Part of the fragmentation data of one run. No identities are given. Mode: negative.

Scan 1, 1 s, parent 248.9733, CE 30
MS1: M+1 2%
# m/e|Rel. Int. [%]
248.9731|100
210.0840|9
210.0717|2
112.9846|2
218.2609|1
215.2663|1
123.9129|1

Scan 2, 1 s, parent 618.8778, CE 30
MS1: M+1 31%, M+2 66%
# m/e|Rel. Int. [%]
210.0917|100
115.9197|37
158.9746|33
210.0792|30
100.9325|27
518.8428|10
384.9865|9
431.2276|9
567.2361|9
94.9044|8
60.0817|7

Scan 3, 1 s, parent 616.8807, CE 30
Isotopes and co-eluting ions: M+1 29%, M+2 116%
# m/e|Rel. Int. [%]
210.0460|100
210.0586|54
115.9199|29
210.0663|20
100.9327|17
197.8267|10
174.8139|10
297.7940|10
292.0197|10
280.0717|9
118.8574|9
67.9961|9
217.2392|9
380.6603|9

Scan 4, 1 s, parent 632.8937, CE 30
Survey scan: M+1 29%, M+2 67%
# m/e|Rel. Int. [%]
210.1875|100
115.9197|19
100.9326|16
158.9746|15
492.4584|7
420.7828|7
496.6854|7
420.7511|6
486.4421|6
145.8378|6
131.1546|6
222.9641|6

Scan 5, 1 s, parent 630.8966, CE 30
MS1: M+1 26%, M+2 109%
# m/e|Rel. Int. [%]
158.9750|100
115.9200|91
100.9326|71
485.1454|69
66.0582|63
210.2585|60
307.3191|59
283.7805|56
212.1270|55

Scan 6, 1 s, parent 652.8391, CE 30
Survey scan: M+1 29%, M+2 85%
# m/e|Rel. Int. [%]
115.9198|100
100.9326|88
158.9746|67
100.9154|26
227.8597|25
520.4795|25
286.3338|24
451.3165|24
300.9669|21
375.8310|21

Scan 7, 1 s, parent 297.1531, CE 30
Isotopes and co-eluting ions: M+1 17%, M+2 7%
# m/e|Rel. Int. [%]
297.1530|100
288.9760|3
117.1384|2
282.8344|2
118.9744|2
68.9976|2
233.0355|2
131.1675|2

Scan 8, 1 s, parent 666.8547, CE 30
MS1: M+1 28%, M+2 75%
# m/e|Rel. Int. [%]
115.9196|100
100.9325|57
158.9746|44
418.8037|20
95.0735|19
594.5154|17
204.8742|17
536.1706|17
452.4120|16
218.2226|16

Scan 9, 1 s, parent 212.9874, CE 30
# m/e|Rel. Int. [%]
128.0092|100
168.9887|19
112.9846|17
118.9232|15
85.0033|4
195.1025|4
51.9350|4
166.9929|3
169.1223|3
51.9692|3
141.9852|3
161.8963|3
61.9872|3
94.1267|3
75.8739|3
73.8865|2

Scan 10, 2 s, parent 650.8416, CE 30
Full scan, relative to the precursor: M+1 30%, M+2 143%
# m/e|Rel. Int. [%]
210.1369|100
115.9196|18
158.9747|16
100.9326|16
583.3703|7
400.2385|6
74.8819|6
177.1107|5
238.9371|5
239.9314|5

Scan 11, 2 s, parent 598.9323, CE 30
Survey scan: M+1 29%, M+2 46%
# m/e|Rel. Int. [%]
210.1431|100
516.3740|8
355.1010|7
135.9272|6
107.9109|6
60.9977|6

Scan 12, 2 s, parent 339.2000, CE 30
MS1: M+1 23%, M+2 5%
# m/e|Rel. Int. [%]
339.1999|100
301.3158|4
52.0167|4
52.0256|3
51.9037|3

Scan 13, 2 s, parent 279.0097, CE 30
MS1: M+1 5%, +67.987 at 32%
# m/e|Rel. Int. [%]
128.0092|100
210.0989|59
210.0863|21
232.9235|13
69.9622|6
163.9751|5
125.0964|5
106.0676|4

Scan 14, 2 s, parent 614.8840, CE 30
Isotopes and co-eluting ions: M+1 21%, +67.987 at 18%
# m/e|Rel. Int. [%]
461.3890|100
121.9119|93
176.9101|87
107.9578|85
221.0079|84

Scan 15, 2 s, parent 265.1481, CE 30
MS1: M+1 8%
# m/e|Rel. Int. [%]
265.1479|100
96.9592|16
51.9472|13
50.9488|12
231.1713|11
210.8922|11
52.0074|10
54.0460|10
101.1327|10
54.0173|10
82.0528|9
51.9324|9
51.9490|9
213.0970|9

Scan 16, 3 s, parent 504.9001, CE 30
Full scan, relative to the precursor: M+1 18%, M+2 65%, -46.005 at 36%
# m/e|Rel. Int. [%]
126.0648|100
60.9216|100
489.3973|97
441.9011|95
442.6595|93
398.7244|92
254.2677|88
400.8575|85
209.0333|76

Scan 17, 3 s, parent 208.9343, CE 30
# m/e|Rel. Int. [%]
180.9648|100
112.9848|74
87.0565|66
192.2048|63
70.9939|56

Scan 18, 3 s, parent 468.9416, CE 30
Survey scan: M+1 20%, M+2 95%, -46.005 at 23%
# m/e|Rel. Int. [%]
269.7905|100
100.0613|94
462.7546|89
88.8695|87
236.8819|86
245.7450|85
52.0135|80
191.8333|78
51.9904|77
323.2895|76
64.0436|70
51.9433|66

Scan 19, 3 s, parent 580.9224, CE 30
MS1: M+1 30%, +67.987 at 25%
# m/e|Rel. Int. [%]
210.0602|100
563.0330|8
465.2077|7
54.9952|7
158.9749|7
535.6783|7
268.2198|7

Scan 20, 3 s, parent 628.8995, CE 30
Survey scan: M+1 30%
# m/e|Rel. Int. [%]
210.1774|100
115.9197|12
100.9326|8
495.7603|8
548.7234|7
62.9360|6
78.0354|6
239.9100|6
118.1600|6

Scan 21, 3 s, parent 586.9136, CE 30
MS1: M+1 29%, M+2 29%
# m/e|Rel. Int. [%]
358.6800|100
100.1350|96
100.9324|95
179.0061|92
165.1503|88
354.1179|87
109.9703|86
189.2023|81
130.0473|77
81.8949|74

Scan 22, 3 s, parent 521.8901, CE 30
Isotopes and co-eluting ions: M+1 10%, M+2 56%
# m/e|Rel. Int. [%]
210.0770|100
61.9872|30
61.9901|7
467.9203|6
105.1083|6
269.8568|6
181.9740|6

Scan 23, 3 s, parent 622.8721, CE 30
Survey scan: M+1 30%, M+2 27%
# m/e|Rel. Int. [%]
51.9951|100
52.0006|91
51.9988|91
51.9938|89
269.0266|88
530.5179|85
546.8542|84
51.9775|83
520.7057|81
52.0255|74
50.0140|73

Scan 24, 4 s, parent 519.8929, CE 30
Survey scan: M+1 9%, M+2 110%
# m/e|Rel. Int. [%]
210.1512|100
61.9872|13
213.8602|7
210.9457|7
173.0828|6
397.4378|6
62.9985|6

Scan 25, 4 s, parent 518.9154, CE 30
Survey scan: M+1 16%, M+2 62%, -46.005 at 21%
# m/e|Rel. Int. [%]
214.1643|100
161.9570|25
303.7073|23
78.9879|20
91.0447|19
429.7029|19
64.9972|18
63.9873|18
105.9697|17
207.9795|17

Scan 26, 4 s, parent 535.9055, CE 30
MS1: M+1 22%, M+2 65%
# m/e|Rel. Int. [%]
61.9873|100
280.8732|60
462.4738|58
279.1653|53
339.2798|53
348.0758|51
143.1875|47

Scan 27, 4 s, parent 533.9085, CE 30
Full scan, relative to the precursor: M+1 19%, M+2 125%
# m/e|Rel. Int. [%]
61.9873|100
385.4201|42
250.0232|42
117.0422|40
56.0192|39
58.9309|39
249.1005|38
72.9779|34

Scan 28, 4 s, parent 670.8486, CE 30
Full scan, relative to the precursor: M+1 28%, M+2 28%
# m/e|Rel. Int. [%]
115.9198|100
104.9985|91
305.1407|90
167.9006|89
341.2246|88
433.9858|84
313.0190|83
120.9504|81
125.8693|78

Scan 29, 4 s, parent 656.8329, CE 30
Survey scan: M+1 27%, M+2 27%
# m/e|Rel. Int. [%]
556.3271|100
471.5704|90
113.9422|82
612.2237|82
272.1612|81
91.8643|79
534.4418|77
65.0339|77
225.2584|75
212.8070|73

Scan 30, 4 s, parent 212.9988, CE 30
# m/e|Rel. Int. [%]
128.0092|100
168.9888|28
112.9844|19
118.9233|10
114.9354|6
176.9485|5
52.0655|4
61.9872|4
68.9948|4
180.9069|4
166.9924|4
51.8970|4
141.8938|3
65.9812|3

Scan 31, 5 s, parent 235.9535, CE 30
# m/e|Rel. Int. [%]
61.9872|100
52.0665|11
98.9566|9

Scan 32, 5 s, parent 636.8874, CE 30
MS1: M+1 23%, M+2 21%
# m/e|Rel. Int. [%]
115.9197|100
52.0254|84
52.0291|74
52.0530|67
253.7936|58
57.0647|56
496.0521|56
560.2807|53
253.0012|52
51.9236|50
50.0755|48

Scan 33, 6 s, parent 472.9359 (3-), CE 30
# m/e|Rel. Int. [%]
214.4042|100
302.6064|43
161.9226|42
302.5884|38
334.3851|37
745.1663|36
692.7249|35
253.8880|34
356.8977|33
219.7729|33
192.9512|28
278.7821|28
369.9094|28

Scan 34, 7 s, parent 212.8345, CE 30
# m/e|Rel. Int. [%]
128.0092|100
114.9352|40
168.9886|29
112.9845|25
212.8342|16
118.9234|15
123.9011|8
166.9928|7
68.9946|6
91.8579|4
111.0370|3
164.8384|3
66.9631|3
92.0847|3
104.1215|3

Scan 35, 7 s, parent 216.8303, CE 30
# m/e|Rel. Int. [%]
211.9957|100
116.9334|49
130.9302|44
172.9280|40
212.0095|24
116.9274|21
128.8821|20
60.9387|15
86.0753|14
149.9842|14
166.1819|13
69.0598|13

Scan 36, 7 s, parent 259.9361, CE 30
# m/e|Rel. Int. [%]
259.9361|100
126.9040|19
201.8587|12
258.0316|7
52.0658|7
177.8274|6
87.0307|6
177.0329|6
183.7916|6
120.0346|5
236.8315|5

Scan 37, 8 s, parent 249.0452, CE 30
# m/e|Rel. Int. [%]
248.9731|100
249.0034|1
248.9972|1
248.9426|1
248.8975|1
249.0401|1

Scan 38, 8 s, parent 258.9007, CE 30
# m/e|Rel. Int. [%]
200.8583|100
214.4033|43
99.9248|30
52.1489|11
108.3687|10
179.6496|9
54.0962|9
240.4495|9
187.8485|8
135.3832|8
90.7588|8
50.1123|7
50.2894|7

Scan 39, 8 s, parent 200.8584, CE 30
# m/e|Rel. Int. [%]
200.8584|100
99.9248|22
139.1117|7
52.0415|4
60.0027|4
183.1022|4
127.0296|3
139.9247|3
60.0394|3

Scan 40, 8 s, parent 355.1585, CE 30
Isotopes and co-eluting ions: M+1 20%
# m/e|Rel. Int. [%]
116.9274|100
355.1575|94
99.9246|40
210.1274|28
294.9998|25
282.2045|25
319.9017|25
190.1416|24
139.9124|24
303.0876|23
84.9185|23
115.9202|23

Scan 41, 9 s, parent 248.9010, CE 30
# m/e|Rel. Int. [%]
248.9731|100
249.0036|1
248.9971|1
248.9427|1
249.0405|1
248.8971|1

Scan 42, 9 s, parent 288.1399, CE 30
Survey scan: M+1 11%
# m/e|Rel. Int. [%]
245.0842|100
176.0656|39
52.0084|37
115.1007|36
77.0899|33
132.8437|31
57.9976|30
89.0767|30

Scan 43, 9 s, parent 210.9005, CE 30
# m/e|Rel. Int. [%]
178.9104|100
112.9846|20
210.9004|9
116.9287|8
127.9928|6
80.9017|6

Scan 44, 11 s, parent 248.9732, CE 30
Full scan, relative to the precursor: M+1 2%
# m/e|Rel. Int. [%]
248.9731|100
249.0040|1
248.9008|1
248.9972|1
248.9432|1
248.9489|1

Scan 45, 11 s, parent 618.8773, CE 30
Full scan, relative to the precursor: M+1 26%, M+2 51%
# m/e|Rel. Int. [%]
210.0596|100
210.0471|47
115.9197|19
158.9750|15
309.3420|9
576.9169|9
492.5304|9
89.9950|9
119.9224|9
263.0071|9
264.0097|8
57.8933|8
228.9829|8
67.9176|8
156.9957|8
59.9630|7

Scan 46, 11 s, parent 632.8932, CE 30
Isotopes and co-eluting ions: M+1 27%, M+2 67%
# m/e|Rel. Int. [%]
210.0856|100
210.0985|75
115.9199|19
603.9358|13
531.5609|12
574.7758|11
85.9771|11
148.1327|10
133.0543|10
80.1008|10
59.9291|10

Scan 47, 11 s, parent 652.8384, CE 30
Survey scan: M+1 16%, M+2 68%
# m/e|Rel. Int. [%]
210.1852|100
115.9195|19
100.9324|18
210.1978|16
158.9746|11
633.4050|9
488.9855|9
91.1046|8
114.0426|8
57.9035|8
79.9432|8
61.8921|7
113.0736|7
51.9892|7

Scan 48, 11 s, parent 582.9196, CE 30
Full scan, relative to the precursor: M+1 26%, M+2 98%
# m/e|Rel. Int. [%]
210.0664|100
210.0536|99
536.1066|14
359.6854|14
352.9494|13
181.9402|13
174.9840|12
550.9296|12

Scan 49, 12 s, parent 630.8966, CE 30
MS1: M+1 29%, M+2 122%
# m/e|Rel. Int. [%]
100.9326|100
115.9196|100
451.2336|99
254.0293|98
229.0333|94
374.0638|93
229.0168|93
52.0779|90
303.1953|89
315.9552|89
451.0052|85
74.9163|85
203.0713|83
391.7997|82
356.1159|82
367.3356|81

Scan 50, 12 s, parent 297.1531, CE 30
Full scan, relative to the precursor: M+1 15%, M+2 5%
# m/e|Rel. Int. [%]
297.1530|100
254.1500|3
278.8524|3
136.8969|2
161.9861|2

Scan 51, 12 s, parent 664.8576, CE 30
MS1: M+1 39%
# m/e|Rel. Int. [%]
115.9197|100
100.9325|78
158.9745|61
445.3972|45
231.2484|44
95.0079|42
179.1236|42
186.8217|41
142.0527|40
136.1774|39
342.7622|39

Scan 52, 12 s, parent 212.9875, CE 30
# m/e|Rel. Int. [%]
118.9232|100
128.0093|100
168.9886|35
112.9845|18
180.9067|12
166.9932|10
177.9029|9
80.9157|8
161.9812|8
68.9945|7
87.8937|6
141.9947|6
86.9868|6

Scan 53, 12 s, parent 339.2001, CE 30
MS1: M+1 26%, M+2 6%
# m/e|Rel. Int. [%]
339.1998|100
211.9748|16
62.9877|6
165.9518|5
224.0168|5
216.0963|5
116.9273|5
321.0452|5

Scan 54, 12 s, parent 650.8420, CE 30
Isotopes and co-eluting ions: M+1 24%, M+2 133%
# m/e|Rel. Int. [%]
210.1462|100
210.1338|19
115.9196|14
158.9747|12
100.9327|9
266.7965|8
182.8309|7
92.1194|6
51.9020|6

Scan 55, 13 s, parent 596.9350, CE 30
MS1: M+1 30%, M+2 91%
# m/e|Rel. Int. [%]
115.9198|100
154.1138|95
100.9324|88
412.8000|78
571.6412|73
116.0297|71
119.1405|71
109.0637|67
73.0315|64

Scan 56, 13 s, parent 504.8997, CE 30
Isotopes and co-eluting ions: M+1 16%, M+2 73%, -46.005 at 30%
# m/e|Rel. Int. [%]
395.0881|100
92.0260|94
50.9705|87
101.0752|80

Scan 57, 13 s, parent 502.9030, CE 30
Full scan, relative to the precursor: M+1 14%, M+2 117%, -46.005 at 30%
# m/e|Rel. Int. [%]
180.0487|100
440.3021|100
445.8274|89
121.8676|84
61.9208|71

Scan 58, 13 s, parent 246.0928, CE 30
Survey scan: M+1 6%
# m/e|Rel. Int. [%]
212.9396|100
212.9271|55
99.9249|55
158.9747|34
204.0444|32
100.9326|30
115.9195|27
57.9745|25
76.0274|25
98.0961|24
75.0225|23
72.9521|21

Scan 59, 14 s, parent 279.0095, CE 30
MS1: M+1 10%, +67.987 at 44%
# m/e|Rel. Int. [%]
128.0093|100
232.9247|13
96.9259|11
268.9305|11
112.0944|10
270.7563|10
176.0076|10
270.7735|10

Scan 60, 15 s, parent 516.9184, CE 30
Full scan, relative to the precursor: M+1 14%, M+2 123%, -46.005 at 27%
# m/e|Rel. Int. [%]
436.2072|100
253.9210|90
171.0182|76
347.8994|74
458.9958|70

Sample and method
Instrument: Thermo Q Exactive HF-X Orbitrap
Study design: Lipidomics of plasma lipoprotein fractions separated by size exclusion chromatography from transgenic mice carrying human PNPLA3 I148M or wild-type PNPLA3. The aim is to compare triglyceride abundance across VLDL fractions to assess VLDL secretion differences.
This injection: run type: pooled QC; method: reversed phase C30, polarity switching; sec fraction: QC Pool; sample source: Plasma VLDL Fraction; material: Blood (plasma)
Dataset: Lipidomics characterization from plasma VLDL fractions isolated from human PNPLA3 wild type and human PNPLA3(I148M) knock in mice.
